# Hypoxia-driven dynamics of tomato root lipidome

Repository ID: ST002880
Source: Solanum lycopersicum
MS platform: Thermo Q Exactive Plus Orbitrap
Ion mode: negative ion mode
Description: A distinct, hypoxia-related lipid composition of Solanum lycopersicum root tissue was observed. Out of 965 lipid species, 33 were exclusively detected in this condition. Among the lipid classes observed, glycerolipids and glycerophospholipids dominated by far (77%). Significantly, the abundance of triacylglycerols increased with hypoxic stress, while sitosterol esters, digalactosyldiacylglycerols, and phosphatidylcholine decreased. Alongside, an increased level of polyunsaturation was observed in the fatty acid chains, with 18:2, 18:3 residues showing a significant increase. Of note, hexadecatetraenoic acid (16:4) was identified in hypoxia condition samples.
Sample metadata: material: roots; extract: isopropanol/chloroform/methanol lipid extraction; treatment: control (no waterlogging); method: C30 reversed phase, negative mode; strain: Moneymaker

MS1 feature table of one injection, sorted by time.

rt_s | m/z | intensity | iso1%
193 | 381.2319 | 2.7e5 | 21
193 | 115.9152 | 2.0e5 | -
193 | 115.8793 | 1.9e5 | -
193 | 144.8664 | 1.2e5 | -
193 | 116.8866 | 9.1e4 | -
193 | 112.9452 | 8.6e4 | -
193 | 158.9676 | 7.0e4 | -
193 | 158.9099 | 6.5e4 | -
195 | 117.9239 | 2.6e5 | -
195 | 112.9883 | 9.1e4 | -
195 | 112.9802 | 8.7e4 | -
195 | 112.9808 | 6.2e4 | -
196 | 146.9302 | 1.3e5 | -
196 | 116.9238 | 1.1e5 | -
198 | 113.0232 | 1.7e5 | -
198 | 432.2967 | 1.2e5 | -
200 | 100.9246 | 5.8e5 | -
200 | 572.3844 | 2.2e5 | -
200 | 497.2889 | 2.0e5 | 25
200 | 115.9152 | 1.8e5 | -
200 | 144.9171 | 1.3e5 | -
200 | 112.9801 | 9.1e4 | -
201 | 444.1248 | 2.5e5 | 31
201 | 566.3465 | 1.4e5 | -
201 | 144.9175 | 9.3e4 | -
201 | 112.9894 | 7.9e4 | -
203 | 130.9278 | 4.0e5 | -
203 | 132.9254 | 1.1e5 | -
204 | 115.9161 | 1.4e5 | -
204 | 299.2018 | 9.1e4 | -
204 | 159.0388 | 6.7e4 | -
204 | 935.3954 | 6.6e4 | -
206 | 555.3500 | 5.5e5 | 23
206 | 484.3319 | 4.4e5 | -
206 | 134.9265 | 1.2e5 | -
206 | 257.2123 | 1.2e5 | -
206 | 101.9287 | 6.2e4 | -
208 | 557.3587 | 3.0e5 | -
208 | 425.2581 | 2.3e5 | 24
208 | 478.2941 | 1.3e5 | 23
208 | 193.9308 | 1.0e5 | -
208 | 119.9307 | 9.6e4 | -
208 | 116.9690 | 8.4e4 | -
208 | 103.9299 | 7.4e4 | -
208 | 473.2827 | 6.4e4 | -
209 | 342.8550 | 4.2e5 | -
209 | 147.9201 | 4.0e5 | -
209 | 340.8598 | 1.9e5 | -
209 | 343.8524 | 1.5e5 | -
209 | 261.9143 | 1.2e5 | -
209 | 144.9792 | 1.2e5 | -
209 | 634.2671 | 1.2e5 | -
209 | 150.9334 | 8.5e4 | -
211 | 216.8534 | 5.8e5 | -
211 | 219.1894 | 2.0e5 | -
211 | 314.8609 | 9.6e4 | -
211 | 331.8289 | 7.7e4 | -
211 | 219.2004 | 6.8e4 | -
211 | 134.0460 | 6.1e4 | -
212 | 219.1661 | 4.5e5 | -
212 | 524.2995 | 4.0e5 | 27
212 | 469.2841 | 1.4e5 | -
212 | 181.8887 | 9.7e4 | -
212 | 219.2086 | 9.0e4 | -
212 | 490.7863 | 7.8e4 | -
212 | 139.9069 | 6.4e4 | -
212 | 779.4075 | 6.0e4 | -
214 | 821.4185 | 3.2e5 | 47
214 | 163.8965 | 2.9e5 | -
214 | 267.1602 | 1.8e5 | -
214 | 118.9314 | 1.4e5 | -
214 | 713.3962 | 1.2e5 | -
214 | 116.0340 | 1.1e5 | -
214 | 144.9278 | 1.0e5 | -
214 | 329.8461 | 1.0e5 | -
214 | 159.1017 | 9.5e4 | -
214 | 187.1332 | 8.1e4 | -
214 | 558.3623 | 7.6e4 | -
214 | 289.8466 | 7.0e4 | -
214 | 219.1438 | 6.7e4 | -
216 | 219.0685 | 4.5e5 | 16
216 | 219.2776 | 3.3e5 | -
216 | 132.8990 | 1.4e5 | -
216 | 491.7838 | 8.9e4 | -
216 | 165.8936 | 7.7e4 | -
216 | 294.8700 | 7.5e4 | -
216 | 255.8220 | 7.1e4 | -
217 | 293.1761 | 5.3e5 | 22
217 | 341.8574 | 4.9e5 | -
217 | 117.0180 | 2.2e5 | -
217 | 277.8748 | 1.5e5 | -
217 | 137.8907 | 1.2e5 | -
217 | 183.8972 | 1.2e5 | -
217 | 443.8234 | 1.1e5 | -
217 | 153.8676 | 1.0e5 | -
217 | 204.1513 | 8.8e4 | -
217 | 257.8193 | 8.7e4 | -
217 | 168.8354 | 8.0e4 | -
217 | 217.8653 | 7.0e4 | -
217 | 124.8933 | 6.9e4 | -
